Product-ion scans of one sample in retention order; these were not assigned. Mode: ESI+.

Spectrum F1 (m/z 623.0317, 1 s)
331.943	11
393.964	22
413.970	13
415.965	12
455.982	18
475.989	21
477.985	35
540.004	88
558.016	28
623.032	100

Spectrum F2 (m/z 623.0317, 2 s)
331.943	11
393.963	19
413.971	13
415.966	11
455.982	16
475.989	18
477.984	33
540.004	84
558.015	27
623.032	100

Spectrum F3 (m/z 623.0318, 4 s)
393.963	18
413.969	12
415.966	12
455.983	19
475.989	19
477.985	34
540.004	92
541.006	10
558.015	31
623.031	100

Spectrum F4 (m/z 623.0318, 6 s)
331.943	10
393.962	21
413.970	12
415.966	12
455.982	17
475.989	18
477.985	33
540.004	83
558.016	26
623.032	100

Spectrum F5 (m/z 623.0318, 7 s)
393.962	16
413.969	12
415.966	14
455.982	17
475.989	18
477.985	31
540.003	83
541.005	9
558.015	27
623.031	100

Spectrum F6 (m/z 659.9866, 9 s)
325.202	17
327.222	19
339.182	24
341.197	100
342.203	30
343.213	21
353.200	36
355.179	24
355.213	22
357.196	19

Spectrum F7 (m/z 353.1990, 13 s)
182.941	61
183.942	14
190.967	20
200.953	42
202.953	13
210.931	12
218.965	100
219.966	31
220.963	34
224.024	13

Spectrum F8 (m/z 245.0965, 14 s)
137.044	31
150.053	19
151.061	9
155.057	8
163.063	7
184.062	25
186.078	100
209.073	12
230.072	29
245.097	46

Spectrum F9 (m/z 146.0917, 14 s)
60.045	3
70.028	3
84.046	5
87.010	100
114.024	2
119.890	2
128.042	10
129.048	3
144.076	40
146.092	88

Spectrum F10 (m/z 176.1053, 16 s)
84.046	5
88.990	6
96.049	5
97.056	13
112.082	28
114.062	6
117.027	5
128.079	13
174.090	100
176.105	21

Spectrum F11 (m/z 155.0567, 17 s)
68.013	3
95.028	23
109.046	100
110.053	64
111.059	7
137.045	13
155.057	51

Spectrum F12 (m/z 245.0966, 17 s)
137.044	34
150.053	18
151.060	9
155.057	9
184.062	25
185.070	7
186.078	100
209.073	12
230.072	26
245.097	47

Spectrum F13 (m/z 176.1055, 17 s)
97.056	12
103.031	7
112.082	23
128.080	16
133.025	11
146.034	11
159.063	8
161.023	13
174.090	100
176.105	19

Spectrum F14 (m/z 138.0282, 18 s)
65.002	6
77.999	17
79.007	5
92.017	47
93.024	18
94.032	59
95.035	6
96.012	6
110.030	15
138.028	100

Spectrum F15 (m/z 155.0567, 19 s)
95.028	24
109.045	100
110.053	68
111.059	8
137.044	11
155.057	47

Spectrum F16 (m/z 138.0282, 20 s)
77.999	15
79.006	7
92.017	51
93.024	18
94.032	56
95.036	7
96.013	9
110.029	12
136.012	5
138.028	100

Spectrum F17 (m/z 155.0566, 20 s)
68.012	3
95.028	17
109.046	100
110.053	55
111.060	8
137.045	12
155.057	43

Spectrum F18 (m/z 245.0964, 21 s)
137.044	29
150.053	21
151.062	8
155.057	8
184.063	22
186.078	100
187.081	7
209.073	8
230.071	26
245.096	39

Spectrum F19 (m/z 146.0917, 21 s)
77.003	11
103.022	11
115.024	32
116.028	9
117.030	14
127.026	11
128.022	18
129.030	10
143.047	73
144.054	100

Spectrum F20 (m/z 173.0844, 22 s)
98.972	3
112.082	6
115.024	5
117.041	4
128.022	5
128.078	7
143.046	15
144.055	100
145.058	11
158.059	3

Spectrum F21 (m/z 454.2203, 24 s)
137.995	100
147.092	16
183.096	17
211.129	18
215.123	19
227.125	18
253.179	20
271.191	21
281.177	32
299.187	66

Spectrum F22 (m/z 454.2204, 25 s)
133.074	16
137.995	100
183.095	21
185.111	17
197.112	19
211.129	17
253.179	24
271.193	31
281.177	33
299.187	70

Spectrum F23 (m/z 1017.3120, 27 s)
152.045	65
295.046	10
321.028	100
322.032	18
331.118	68
332.121	14
472.098	10
500.094	26
651.161	8
830.226	9

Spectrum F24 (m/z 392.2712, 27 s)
74.026	7
131.058	8
149.072	7
157.077	6
171.090	6
173.072	6
372.177	7
374.260	10
390.257	12
392.271	100

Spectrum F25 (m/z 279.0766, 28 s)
92.016	25
108.014	61
122.042	6
124.058	100
125.061	7
155.986	49
186.011	31
204.023	40
213.093	22
279.077	17

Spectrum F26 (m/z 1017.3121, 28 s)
152.045	68
295.047	12
321.028	100
322.032	20
331.118	69
332.121	14
472.097	12
500.094	25
651.161	10
830.226	10

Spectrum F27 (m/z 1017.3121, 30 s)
152.046	54
153.049	8
321.028	100
322.031	17
331.118	62
332.120	14
472.096	12
498.078	10
500.094	30
651.161	9

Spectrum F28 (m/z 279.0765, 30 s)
92.017	30
108.015	45
123.050	7
124.058	100
135.053	11
155.986	59
186.012	41
204.024	39
213.095	21
279.079	17

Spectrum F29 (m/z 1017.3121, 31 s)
152.045	54
295.045	12
321.027	100
322.032	23
331.118	77
332.120	18
472.097	15
498.080	11
500.093	24
830.225	12

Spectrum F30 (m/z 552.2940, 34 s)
178.063	2
208.077	20
209.081	2
236.074	100
237.078	14
552.293	6

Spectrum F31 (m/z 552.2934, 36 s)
178.064	3
208.077	22
209.080	3
236.074	100
237.078	14
552.294	5

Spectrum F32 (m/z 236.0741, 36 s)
103.023	34
118.036	41
131.021	22
146.034	66
147.039	17
151.049	44
163.042	12
176.047	48
178.063	100
208.077	60

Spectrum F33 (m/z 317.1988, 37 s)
105.038	100
107.055	63
119.057	78
131.058	78
133.074	70
143.059	63
145.075	74
149.071	66
157.077	64
171.093	60

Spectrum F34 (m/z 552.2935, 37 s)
178.064	3
208.077	23
209.081	3
236.074	100
237.078	14
552.294	5

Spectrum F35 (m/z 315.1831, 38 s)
105.038	84
119.056	86
131.058	100
133.073	98
145.075	86
149.071	80
157.077	94
171.094	75
181.079	71
183.095	72

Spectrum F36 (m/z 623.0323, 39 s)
393.962	14
413.970	9
415.965	11
455.983	15
475.990	17
477.986	30
540.004	79
541.007	9
558.015	26
623.032	100

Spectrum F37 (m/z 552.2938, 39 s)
178.063	3
208.077	19
209.081	2
236.074	100
237.078	13
238.080	3
552.292	5

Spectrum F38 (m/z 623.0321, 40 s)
393.963	19
413.970	12
415.965	12
455.982	20
475.988	18
477.985	33
540.004	91
541.006	10
558.013	31
623.032	100

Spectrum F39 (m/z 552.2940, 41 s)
178.063	4
208.077	18
209.080	3
236.074	100
237.078	13
552.294	5

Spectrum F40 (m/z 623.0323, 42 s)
331.942	12
393.963	20
413.970	13
415.966	11
455.983	16
475.989	19
477.986	32
540.003	86
558.015	29
623.032	100

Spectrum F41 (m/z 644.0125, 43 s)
325.201	67
326.203	17
327.220	100
328.220	19
339.180	25
341.198	23
343.218	7
345.159	9
602.021	15
644.010	42

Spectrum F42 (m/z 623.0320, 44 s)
331.943	10
393.963	18
413.970	11
415.964	10
455.982	14
475.990	20
477.985	31
540.003	83
558.014	27
623.031	100

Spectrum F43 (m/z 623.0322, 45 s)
331.944	10
393.963	19
413.971	12
415.966	11
455.983	15
475.989	19
477.984	30
540.004	84
558.015	28
623.032	100

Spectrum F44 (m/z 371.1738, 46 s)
100.941	7
121.074	6
145.080	7
213.116	7
337.167	17
353.160	38
354.167	6
355.143	7
355.178	74
371.175	100

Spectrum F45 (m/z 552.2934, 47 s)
178.064	3
208.077	22
209.081	3
236.074	100
237.078	12
552.293	5

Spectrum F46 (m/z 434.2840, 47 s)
145.074	7
345.164	10
345.199	7
356.247	11
373.193	13
374.259	25
375.269	7
416.274	11
432.269	13
434.281	100

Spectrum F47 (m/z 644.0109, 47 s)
236.075	8
325.203	96
326.206	16
327.218	100
328.221	26
339.182	20
341.198	21
342.202	17
602.018	16
644.013	26

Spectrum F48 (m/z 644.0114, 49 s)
325.202	100
326.208	36
327.218	73
328.219	17
339.182	28
341.198	54
342.206	14
602.022	28
622.027	9
644.017	43

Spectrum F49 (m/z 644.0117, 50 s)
325.203	73
326.208	16
327.219	100
328.221	18
339.182	17
341.197	34
342.206	6
343.210	10
602.021	11
644.007	25

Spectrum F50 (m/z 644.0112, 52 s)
325.203	100
326.206	30
327.216	74
328.224	10
339.183	15
340.187	8
341.201	33
342.198	9
602.017	11
644.010	11

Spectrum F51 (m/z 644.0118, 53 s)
325.202	100
326.205	29
327.218	67
328.224	15
339.184	17
341.198	31
342.201	18
343.218	13
602.031	15
644.014	27

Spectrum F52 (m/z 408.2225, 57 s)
119.056	4
133.073	2
159.092	4
185.109	2
354.235	9
390.211	100
391.214	25
392.210	30
393.209	5
408.224	5

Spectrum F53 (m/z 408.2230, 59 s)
119.059	4
131.058	5
145.076	4
159.092	5
173.109	4
354.232	7
390.212	100
391.214	22
392.209	24
393.211	9

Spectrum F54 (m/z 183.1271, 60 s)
72.044	100
74.917	5
84.927	12
97.934	9
97.959	6
113.933	17
116.918	5
141.931	5
158.946	7
176.957	12

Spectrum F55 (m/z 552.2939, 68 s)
208.078	8
209.081	1
222.057	3
236.074	56
237.078	8
508.305	1
534.282	5
535.285	2
552.293	100

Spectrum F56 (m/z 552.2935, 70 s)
192.081	1
208.078	8
209.082	1
222.057	3
236.074	60
237.078	8
508.302	2
534.284	6
535.285	2
552.293	100

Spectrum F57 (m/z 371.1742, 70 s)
157.080	5
271.913	5
331.944	4
337.167	16
353.162	10
354.163	5
355.176	52
356.178	6
369.159	19
371.173	100

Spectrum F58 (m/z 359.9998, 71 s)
105.040	12
107.054	11
133.074	9
147.091	12
171.093	9
197.111	9
253.179	12
281.175	9
357.196	100
358.197	49

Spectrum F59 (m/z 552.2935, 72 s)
176.049	2
208.077	7
209.081	1
222.058	2
236.074	56
237.078	9
508.302	2
534.281	5
535.285	3
552.294	100

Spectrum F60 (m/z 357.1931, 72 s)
107.053	3
131.058	4
145.075	7
173.110	3
183.095	4
197.107	4
225.110	3
355.177	33
355.214	11
357.194	100

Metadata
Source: Sarcophyton glaucum
Instrument: maXis
Preparation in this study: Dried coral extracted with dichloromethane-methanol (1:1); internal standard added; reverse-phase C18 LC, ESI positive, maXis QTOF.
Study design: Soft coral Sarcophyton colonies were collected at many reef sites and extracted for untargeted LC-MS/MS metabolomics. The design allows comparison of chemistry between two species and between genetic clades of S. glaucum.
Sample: genotype: clade F; extract: dichloromethane-methanol (1:1); material: soft coral tissue, dried; latitude and longitude as deposited: 7.27 N, 134.53 E; method: C18 reverse phase, ESI positive, maXis
Data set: Sarcophyton coral samples from Palau
